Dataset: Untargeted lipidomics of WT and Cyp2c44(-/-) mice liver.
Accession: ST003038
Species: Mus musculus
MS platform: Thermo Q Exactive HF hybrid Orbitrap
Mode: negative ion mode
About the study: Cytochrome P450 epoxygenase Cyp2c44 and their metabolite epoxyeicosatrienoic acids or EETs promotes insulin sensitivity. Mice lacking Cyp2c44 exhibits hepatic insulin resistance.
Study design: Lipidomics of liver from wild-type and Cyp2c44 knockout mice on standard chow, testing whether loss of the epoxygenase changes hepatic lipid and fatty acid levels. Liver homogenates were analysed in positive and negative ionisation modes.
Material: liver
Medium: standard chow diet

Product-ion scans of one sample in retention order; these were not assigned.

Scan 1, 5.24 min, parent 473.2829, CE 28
ABUNDANT, above 50% of base peak:
473.283
LOW ABUNDANCE, below 10%:
205.159, 457.251, 458.261

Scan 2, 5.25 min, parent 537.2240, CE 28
ABUNDANT, above 50% of base peak:
57.078, 85.098, 160.961, 261.964, 479.375

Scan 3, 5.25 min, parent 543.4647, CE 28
ABUNDANT, above 50% of base peak:
256.237, 483.319
LESS ABUNDANT, 10-50%:
255.233, 257.240, 258.242, 481.313, 482.316
LOW ABUNDANCE, below 10%:
78.959, 213.027, 224.069, 225.073, 226.074, 227.076, 484.324

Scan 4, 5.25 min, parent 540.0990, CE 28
ABUNDANT, above 50% of base peak:
255.233, 480.310
LOW ABUNDANCE, below 10%:
78.959, 224.070, 242.080

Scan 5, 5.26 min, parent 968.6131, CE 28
ABUNDANT, above 50% of base peak:
473.283
LOW ABUNDANCE, below 10%:
474.287

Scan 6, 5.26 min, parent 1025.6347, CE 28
ABUNDANT, above 50% of base peak:
255.233, 480.310
LESS ABUNDANT, 10-50%:
530.303
LOW ABUNDANCE, below 10%:
78.958, 224.069, 256.236, 331.265, 332.268, 473.282, 480.389, 481.312, 528.312, 529.313, 531.306

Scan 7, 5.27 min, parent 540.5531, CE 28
ABUNDANT, above 50% of base peak:
255.233, 480.310
LESS ABUNDANT, 10-50%:
256.237
LOW ABUNDANCE, below 10%:
78.959, 224.070, 242.080, 481.314

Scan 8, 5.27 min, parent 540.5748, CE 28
ABUNDANT, above 50% of base peak:
255.233, 480.310
LESS ABUNDANT, 10-50%:
224.070
LOW ABUNDANCE, below 10%:
78.959, 242.080, 256.237, 481.314

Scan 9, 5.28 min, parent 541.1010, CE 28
ABUNDANT, above 50% of base peak:
255.233
LESS ABUNDANT, 10-50%:
224.070, 256.237, 480.310, 481.314
LOW ABUNDANCE, below 10%:
78.959, 152.996, 242.080

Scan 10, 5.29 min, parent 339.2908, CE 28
ABUNDANT, above 50% of base peak:
339.291
LOW ABUNDANCE, below 10%:
339.213, 339.391

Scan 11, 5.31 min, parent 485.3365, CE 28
ABUNDANT, above 50% of base peak:
288.293
LESS ABUNDANT, 10-50%:
485.333
LOW ABUNDANCE, below 10%:
59.014, 289.297, 300.982

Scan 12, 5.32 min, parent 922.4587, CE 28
ABUNDANT, above 50% of base peak:
255.233
LESS ABUNDANT, 10-50%:
78.959, 123.082, 196.038, 452.279
LOW ABUNDANCE, below 10%:
71.013, 101.025, 107.050, 109.066, 140.011, 212.970, 255.203, 256.237, 300.979

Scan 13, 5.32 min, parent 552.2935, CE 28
ABUNDANT, above 50% of base peak:
255.233, 452.280
LESS ABUNDANT, 10-50%:
196.038
LOW ABUNDANCE, below 10%:
57.035, 59.014, 73.029, 117.020, 214.048, 224.822, 256.238, 452.212, 452.350, 453.277, 552.301

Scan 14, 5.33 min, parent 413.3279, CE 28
ABUNDANT, above 50% of base peak:
379.322, 395.317, 413.322
LESS ABUNDANT, 10-50%:
59.014, 213.950, 297.243, 339.291, 353.307
LOW ABUNDANCE, below 10%:
57.035, 73.029, 127.004, 300.972, 367.321, 377.308

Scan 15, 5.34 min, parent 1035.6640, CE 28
ABUNDANT, above 50% of base peak:
255.233, 480.310, 540.332
LOW ABUNDANCE, below 10%:
78.958, 224.070, 242.079, 256.236, 281.248, 300.980, 452.279, 481.313, 541.332

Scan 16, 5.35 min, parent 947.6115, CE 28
ABUNDANT, above 50% of base peak:
255.233, 452.279
LOW ABUNDANCE, below 10%:
78.959, 140.012, 196.038, 214.049, 256.237, 453.283

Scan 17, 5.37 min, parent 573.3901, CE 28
ABUNDANT, above 50% of base peak:
288.293, 513.370
LOW ABUNDANCE, below 10%:
78.959, 224.070, 242.080, 289.297, 514.375, 573.391

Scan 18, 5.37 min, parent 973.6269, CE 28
ABUNDANT, above 50% of base peak:
255.233, 452.279
LOW ABUNDANCE, below 10%:
78.959, 140.012, 196.038, 214.049, 256.236, 281.248, 453.282, 973.626

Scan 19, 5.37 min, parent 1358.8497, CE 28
ABUNDANT, above 50% of base peak:
255.233, 452.279
LOW ABUNDANCE, below 10%:
196.038, 256.237, 300.948, 300.987, 453.281, 1329.590

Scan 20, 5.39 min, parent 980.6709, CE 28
ABUNDANT, above 50% of base peak:
255.233, 452.279
LESS ABUNDANT, 10-50%:
196.038
LOW ABUNDANCE, below 10%:
78.959, 140.012, 214.049, 256.236, 453.282

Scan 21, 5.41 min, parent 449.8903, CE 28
ABUNDANT, above 50% of base peak:
300.952
LESS ABUNDANT, 10-50%:
61.988, 70.448, 100.461

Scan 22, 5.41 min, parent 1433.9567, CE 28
ABUNDANT, above 50% of base peak:
255.233, 300.971, 452.279
LESS ABUNDANT, 10-50%:
256.235, 453.281, 980.672, 981.669
LOW ABUNDANCE, below 10%:
196.037, 408.793, 830.357

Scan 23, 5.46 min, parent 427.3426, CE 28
ABUNDANT, above 50% of base peak:
339.291, 427.348
LESS ABUNDANT, 10-50%:
57.035, 213.152, 353.306, 381.336, 409.333
LOW ABUNDANCE, below 10%:
59.014, 87.009, 213.177, 297.243, 300.978, 365.344, 379.322

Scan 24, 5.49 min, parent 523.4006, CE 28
ABUNDANT, above 50% of base peak:
523.403
LOW ABUNDANCE, below 10%:
57.035, 59.014, 61.988, 87.009, 112.986, 232.194, 251.316, 255.233, 295.266, 437.363, 461.403, 479.415, 505.390

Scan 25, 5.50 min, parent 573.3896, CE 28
ABUNDANT, above 50% of base peak:
288.293, 513.370
LOW ABUNDANCE, below 10%:
61.988, 68.995, 78.959, 112.986, 152.996, 224.069, 242.078, 255.233, 289.297, 300.964, 514.371, 573.392

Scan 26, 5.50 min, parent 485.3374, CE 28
ABUNDANT, above 50% of base peak:
288.293
LESS ABUNDANT, 10-50%:
196.038, 485.337
LOW ABUNDANCE, below 10%:
78.959, 140.012, 214.049, 289.296

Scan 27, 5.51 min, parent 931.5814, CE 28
ABUNDANT, above 50% of base peak:
255.233, 281.249, 452.279, 478.294
LESS ABUNDANT, 10-50%:
196.038
LOW ABUNDANCE, below 10%:
78.958, 140.012, 152.996, 214.049, 256.237, 282.252, 452.351, 453.279, 479.297

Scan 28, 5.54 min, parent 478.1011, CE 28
ABUNDANT, above 50% of base peak:
281.249
LESS ABUNDANT, 10-50%:
196.038
LOW ABUNDANCE, below 10%:
78.959, 140.012, 282.253

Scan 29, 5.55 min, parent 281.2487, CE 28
ABUNDANT, above 50% of base peak:
281.249
LOW ABUNDANCE, below 10%:
70.311

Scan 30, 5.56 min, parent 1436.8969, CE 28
ABUNDANT, above 50% of base peak:
281.249, 478.294
LESS ABUNDANT, 10-50%:
213.811, 300.957
LOW ABUNDANCE, below 10%:
196.038, 282.252, 473.181, 479.296, 647.040

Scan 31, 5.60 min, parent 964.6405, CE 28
ABUNDANT, above 50% of base peak:
281.249, 288.293, 478.293, 485.337
LESS ABUNDANT, 10-50%:
78.959, 152.996, 196.039, 226.054, 255.230

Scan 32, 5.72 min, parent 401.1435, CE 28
ABUNDANT, above 50% of base peak:
99.926, 116.929, 401.143
LESS ABUNDANT, 10-50%:
100.934, 115.921
LOW ABUNDANCE, below 10%:
83.931, 84.939, 127.958, 235.007, 253.018, 293.050, 365.124, 383.132, 397.113

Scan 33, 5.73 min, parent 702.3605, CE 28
ABUNDANT, above 50% of base peak:
401.143
LESS ABUNDANT, 10-50%:
99.926, 100.934, 115.921, 116.929, 255.233, 402.146
LOW ABUNDANCE, below 10%:
84.938, 127.957, 135.082, 253.017, 383.134, 480.309, 642.379

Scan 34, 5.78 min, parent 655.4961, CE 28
ABUNDANT, above 50% of base peak:
301.218
LOW ABUNDANCE, below 10%:
57.035, 59.014, 61.988, 87.009, 212.899, 255.234, 257.228, 302.221, 655.486

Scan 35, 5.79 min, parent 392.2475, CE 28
ABUNDANT, above 50% of base peak:
61.988, 213.767
LESS ABUNDANT, 10-50%:
87.009, 209.997, 300.951, 300.982, 387.263

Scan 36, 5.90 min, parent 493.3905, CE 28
ABUNDANT, above 50% of base peak:
449.401, 493.394
LESS ABUNDANT, 10-50%:
450.404
LOW ABUNDANCE, below 10%:
57.035, 59.014, 73.029, 78.959, 87.009, 255.234, 269.249, 296.267, 431.393, 475.380

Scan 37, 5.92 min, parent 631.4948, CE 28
ABUNDANT, above 50% of base peak:
277.218
LOW ABUNDANCE, below 10%:
57.035, 59.014, 61.988, 87.009, 213.043, 255.233, 277.243, 278.221, 300.972

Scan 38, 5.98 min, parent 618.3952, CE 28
ABUNDANT, above 50% of base peak:
124.010, 125.018, 275.086
LESS ABUNDANT, 10-50%:
57.976, 98.007, 140.005, 141.013, 259.091, 303.081
LOW ABUNDANCE, below 10%:
61.988, 113.018, 255.233, 276.089, 362.155

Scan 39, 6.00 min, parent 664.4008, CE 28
ABUNDANT, above 50% of base peak:
125.018, 275.086
LESS ABUNDANT, 10-50%:
124.010, 140.005, 141.013, 259.092, 303.082, 362.156
LOW ABUNDANCE, below 10%:
57.976, 59.014, 61.988, 98.007, 213.089, 276.088

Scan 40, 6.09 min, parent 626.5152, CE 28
ABUNDANT, above 50% of base peak:
327.234
LESS ABUNDANT, 10-50%:
283.243
LOW ABUNDANCE, below 10%:
59.014, 229.196, 281.249, 300.953, 328.237

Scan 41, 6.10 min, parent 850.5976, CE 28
ABUNDANT, above 50% of base peak:
283.266, 327.234, 508.342
LESS ABUNDANT, 10-50%:
850.610
LOW ABUNDANCE, below 10%:
59.014, 229.197, 242.081, 284.270, 328.238, 509.344

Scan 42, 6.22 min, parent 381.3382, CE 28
ABUNDANT, above 50% of base peak:
381.339
LOW ABUNDANCE, below 10%:
337.312

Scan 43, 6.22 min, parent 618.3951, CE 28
ABUNDANT, above 50% of base peak:
275.086
LESS ABUNDANT, 10-50%:
98.007, 124.010, 125.018, 140.005, 141.013, 259.091, 303.082
LOW ABUNDANCE, below 10%:
57.976, 61.988, 113.018, 255.234, 276.090, 362.156

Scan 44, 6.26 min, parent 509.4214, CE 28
ABUNDANT, above 50% of base peak:
284.268
LESS ABUNDANT, 10-50%:
283.265, 509.422
LOW ABUNDANCE, below 10%:
78.959, 152.996, 168.043, 224.070, 225.073, 285.271

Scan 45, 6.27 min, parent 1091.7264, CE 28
ABUNDANT, above 50% of base peak:
283.265, 508.341
LESS ABUNDANT, 10-50%:
568.362
LOW ABUNDANCE, below 10%:
78.959, 224.070, 242.080, 284.268, 509.346, 569.365

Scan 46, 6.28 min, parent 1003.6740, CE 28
ABUNDANT, above 50% of base peak:
283.265, 480.310
LOW ABUNDANCE, below 10%:
196.039, 214.049, 284.268, 481.313, 1003.683

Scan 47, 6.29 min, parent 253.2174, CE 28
ABUNDANT, above 50% of base peak:
253.218
LOW ABUNDANCE, below 10%:
214.153

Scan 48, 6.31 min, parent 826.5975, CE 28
ABUNDANT, above 50% of base peak:
283.265, 303.234, 508.342
LESS ABUNDANT, 10-50%:
224.070
LOW ABUNDANCE, below 10%:
59.014, 78.959, 255.233, 259.244, 284.268, 304.237, 509.345, 826.600

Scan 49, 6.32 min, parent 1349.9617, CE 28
ABUNDANT, above 50% of base peak:
283.265, 303.234, 508.341, 826.599
LESS ABUNDANT, 10-50%:
827.601
LOW ABUNDANCE, below 10%:
152.996, 224.069, 242.082, 259.243, 284.267, 304.238, 508.255, 509.346

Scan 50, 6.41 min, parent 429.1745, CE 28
ABUNDANT, above 50% of base peak:
99.926, 116.929, 429.174
LESS ABUNDANT, 10-50%:
100.934, 115.921
LOW ABUNDANCE, below 10%:
59.014, 84.939, 87.009, 99.009, 100.926, 281.049, 294.058, 411.163, 425.145

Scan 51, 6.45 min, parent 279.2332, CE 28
ABUNDANT, above 50% of base peak:
279.233
LOW ABUNDANCE, below 10%:
261.223

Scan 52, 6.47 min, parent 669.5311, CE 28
ABUNDANT, above 50% of base peak:
75.008, 313.239
LESS ABUNDANT, 10-50%:
255.233
LOW ABUNDANCE, below 10%:
57.035, 59.014, 78.959, 87.009, 152.997, 213.907, 281.250, 283.264, 314.243, 669.531

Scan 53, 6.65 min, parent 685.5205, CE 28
ABUNDANT, above 50% of base peak:
329.249, 355.265
LESS ABUNDANT, 10-50%:
285.260
LOW ABUNDANCE, below 10%:
57.035, 59.014, 61.988, 214.202, 231.211, 255.234, 311.275, 330.253, 356.267

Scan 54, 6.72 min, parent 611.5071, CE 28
ABUNDANT, above 50% of base peak:
305.249
LOW ABUNDANCE, below 10%:
306.253

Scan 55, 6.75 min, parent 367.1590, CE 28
ABUNDANT, above 50% of base peak:
116.929, 367.159
LESS ABUNDANT, 10-50%:
99.926, 100.934
LOW ABUNDANCE, below 10%:
73.029, 74.024, 84.939, 115.921, 117.929, 129.020, 323.169, 323.259, 323.296, 355.160

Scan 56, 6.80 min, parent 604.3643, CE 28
ABUNDANT, above 50% of base peak:
61.988

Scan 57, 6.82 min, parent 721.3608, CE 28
ABUNDANT, above 50% of base peak:
234.054
LESS ABUNDANT, 10-50%:
112.986, 248.069, 251.129, 303.124, 317.140, 703.357, 721.360
LOW ABUNDANCE, below 10%:
61.988, 273.077, 373.202, 417.230, 634.279, 652.289

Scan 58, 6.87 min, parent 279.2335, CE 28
ABUNDANT, above 50% of base peak:
279.233
LOW ABUNDANCE, below 10%:
279.128, 279.161, 279.308, 279.324

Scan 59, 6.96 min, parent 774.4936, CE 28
ABUNDANT, above 50% of base peak:
267.197, 293.177, 774.499
LESS ABUNDANT, 10-50%:
61.988, 78.959, 196.038, 237.186, 255.233, 283.265, 311.186, 311.224
LOW ABUNDANCE, below 10%:
140.012, 268.200, 293.212

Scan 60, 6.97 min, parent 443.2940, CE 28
ABUNDANT, above 50% of base peak:
59.014, 87.009, 97.066, 112.986, 300.954, 397.332
LESS ABUNDANT, 10-50%:
57.035, 73.029, 113.061, 351.339

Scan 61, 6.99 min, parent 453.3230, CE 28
ABUNDANT, above 50% of base peak:
391.396, 435.385
LOW ABUNDANCE, below 10%:
59.014, 87.009, 213.962, 255.233, 256.236, 300.965, 392.400, 436.389

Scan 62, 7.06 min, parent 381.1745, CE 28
ABUNDANT, above 50% of base peak:
381.175
LESS ABUNDANT, 10-50%:
99.926, 100.934, 116.929
LOW ABUNDANCE, below 10%:
73.029, 84.939, 115.921, 300.963, 319.176, 337.186, 351.166, 363.163, 369.174

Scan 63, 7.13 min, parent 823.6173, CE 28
ABUNDANT, above 50% of base peak:
465.305
LESS ABUNDANT, 10-50%:
96.960, 466.308

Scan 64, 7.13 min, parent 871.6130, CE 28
ABUNDANT, above 50% of base peak:
465.305
LESS ABUNDANT, 10-50%:
96.960, 466.309
LOW ABUNDANCE, below 10%:
78.959, 113.098, 152.996, 241.013, 255.233, 283.265, 300.967, 317.211, 467.304, 811.537

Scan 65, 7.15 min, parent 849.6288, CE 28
ABUNDANT, above 50% of base peak:
465.305
LESS ABUNDANT, 10-50%:
96.960, 466.309
LOW ABUNDANCE, below 10%:
78.959, 255.235, 300.957, 467.306

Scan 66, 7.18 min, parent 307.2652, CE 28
ABUNDANT, above 50% of base peak:
307.265
LOW ABUNDANCE, below 10%:
307.331, 307.351

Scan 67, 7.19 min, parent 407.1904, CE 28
ABUNDANT, above 50% of base peak:
116.929, 407.191
LESS ABUNDANT, 10-50%:
99.926, 100.934, 139.040
LOW ABUNDANCE, below 10%:
84.939, 115.921, 117.929, 345.189, 349.169, 363.202, 363.309, 389.182, 403.160

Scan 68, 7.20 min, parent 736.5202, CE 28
ABUNDANT, above 50% of base peak:
736.520
LOW ABUNDANCE, below 10%:
81.835, 81.841, 184.124

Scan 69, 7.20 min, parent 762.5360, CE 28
ABUNDANT, above 50% of base peak:
762.536
LOW ABUNDANCE, below 10%:
59.014, 71.050, 255.234, 279.234, 281.250, 300.951, 757.313

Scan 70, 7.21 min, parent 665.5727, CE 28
ABUNDANT, above 50% of base peak:
307.265
LESS ABUNDANT, 10-50%:
255.233
LOW ABUNDANCE, below 10%:
59.014, 87.009, 308.269

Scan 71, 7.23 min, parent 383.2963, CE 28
ABUNDANT, above 50% of base peak:
383.294
LESS ABUNDANT, 10-50%:
59.014, 73.029, 116.072, 214.044
LOW ABUNDANCE, below 10%:
57.035, 71.013, 87.009, 127.976, 142.017, 300.954, 323.298, 325.313, 365.268

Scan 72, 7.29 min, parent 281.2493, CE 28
ABUNDANT, above 50% of base peak:
281.249
LOW ABUNDANCE, below 10%:
281.148, 281.178, 281.324

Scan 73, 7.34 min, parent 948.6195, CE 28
ABUNDANT, above 50% of base peak:
281.249, 347.260, 868.609
LESS ABUNDANT, 10-50%:
78.959, 125.001, 152.996, 365.270, 379.287, 783.518, 809.535, 869.611
LOW ABUNDANCE, below 10%:
348.263, 417.243, 445.272

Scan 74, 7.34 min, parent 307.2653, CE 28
ABUNDANT, above 50% of base peak:
307.265
LOW ABUNDANCE, below 10%:
59.014, 213.246, 300.962

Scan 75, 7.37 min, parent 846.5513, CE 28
ABUNDANT, above 50% of base peak:
281.249, 846.550
LESS ABUNDANT, 10-50%:
78.959, 96.970, 140.012, 141.092, 152.996, 196.038, 255.232, 282.253, 283.264, 293.178, 325.203, 786.542

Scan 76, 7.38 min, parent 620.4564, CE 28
ABUNDANT, above 50% of base peak:
620.456
LESS ABUNDANT, 10-50%:
350.238
LOW ABUNDANCE, below 10%:
68.939, 68.944, 80.965, 212.809, 255.232, 333.211, 336.223, 351.241, 366.231, 380.249, 392.248, 602.438

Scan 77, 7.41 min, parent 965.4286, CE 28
ABUNDANT, above 50% of base peak:
965.427
LESS ABUNDANT, 10-50%:
78.959, 152.996, 179.893, 180.901, 196.895, 235.918, 236.927, 547.159, 947.418
LOW ABUNDANCE, below 10%:
164.905, 219.923, 237.934, 621.193

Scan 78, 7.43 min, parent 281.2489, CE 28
ABUNDANT, above 50% of base peak:
281.249
LOW ABUNDANCE, below 10%:
281.140, 281.175

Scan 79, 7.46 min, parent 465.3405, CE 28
ABUNDANT, above 50% of base peak:
465.341
LOW ABUNDANCE, below 10%:
61.988, 78.958, 96.960, 140.012, 300.955, 404.305

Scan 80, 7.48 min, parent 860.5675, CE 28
ABUNDANT, above 50% of base peak:
281.249, 347.260, 826.562
LESS ABUNDANT, 10-50%:
293.212, 365.270, 800.546, 827.567, 860.563
LOW ABUNDANCE, below 10%:
78.959, 140.012, 255.233, 283.264, 348.264, 782.542

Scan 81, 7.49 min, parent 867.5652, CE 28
ABUNDANT, above 50% of base peak:
807.540
LESS ABUNDANT, 10-50%:
78.959, 152.996, 255.233, 256.236, 283.239, 327.234, 328.238, 329.249, 808.547
LOW ABUNDANCE, below 10%:
69.034, 168.044, 343.229, 806.536

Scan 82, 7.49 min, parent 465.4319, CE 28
ABUNDANT, above 50% of base peak:
465.431
LOW ABUNDANCE, below 10%:
96.960, 300.979

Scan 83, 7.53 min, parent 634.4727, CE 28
ABUNDANT, above 50% of base peak:
634.470
LESS ABUNDANT, 10-50%:
350.238
LOW ABUNDANCE, below 10%:
59.014, 61.988, 95.120, 255.232, 256.237, 300.970, 333.213, 350.287, 351.241, 360.865, 366.232, 392.250

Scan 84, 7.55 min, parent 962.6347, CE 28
ABUNDANT, above 50% of base peak:
281.249, 902.617
LESS ABUNDANT, 10-50%:
78.959, 168.043, 185.155, 224.069, 347.260, 488.315, 506.326, 903.618, 962.626
LOW ABUNDANCE, below 10%:
152.996, 282.253, 300.949

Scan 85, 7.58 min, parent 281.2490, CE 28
ABUNDANT, above 50% of base peak:
281.249
LOW ABUNDANCE, below 10%:
70.311

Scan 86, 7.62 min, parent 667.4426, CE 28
ABUNDANT, above 50% of base peak:
61.988, 255.233
LOW ABUNDANCE, below 10%:
57.035, 59.014, 73.029, 83.050, 87.009, 99.045, 112.986, 165.128, 256.235, 300.941, 300.983, 667.438

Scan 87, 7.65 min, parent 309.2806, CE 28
ABUNDANT, above 50% of base peak:
309.281
LOW ABUNDANCE, below 10%:
309.177, 309.214, 309.349, 309.366

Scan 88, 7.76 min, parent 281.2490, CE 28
ABUNDANT, above 50% of base peak:
281.249
LOW ABUNDANCE, below 10%:
281.175

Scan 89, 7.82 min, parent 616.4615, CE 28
ABUNDANT, above 50% of base peak:
350.238, 616.462
LOW ABUNDANCE, below 10%:
348.224, 351.242

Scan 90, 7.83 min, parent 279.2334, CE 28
ABUNDANT, above 50% of base peak:
279.233
LOW ABUNDANCE, below 10%:
279.126, 279.160, 279.196, 279.305, 279.324

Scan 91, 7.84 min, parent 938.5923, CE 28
ABUNDANT, above 50% of base peak:
878.573
LESS ABUNDANT, 10-50%:
283.243, 327.234, 568.341, 879.573
LOW ABUNDANCE, below 10%:
78.959, 112.986, 168.044, 215.124, 229.196, 479.255, 550.331, 938.587
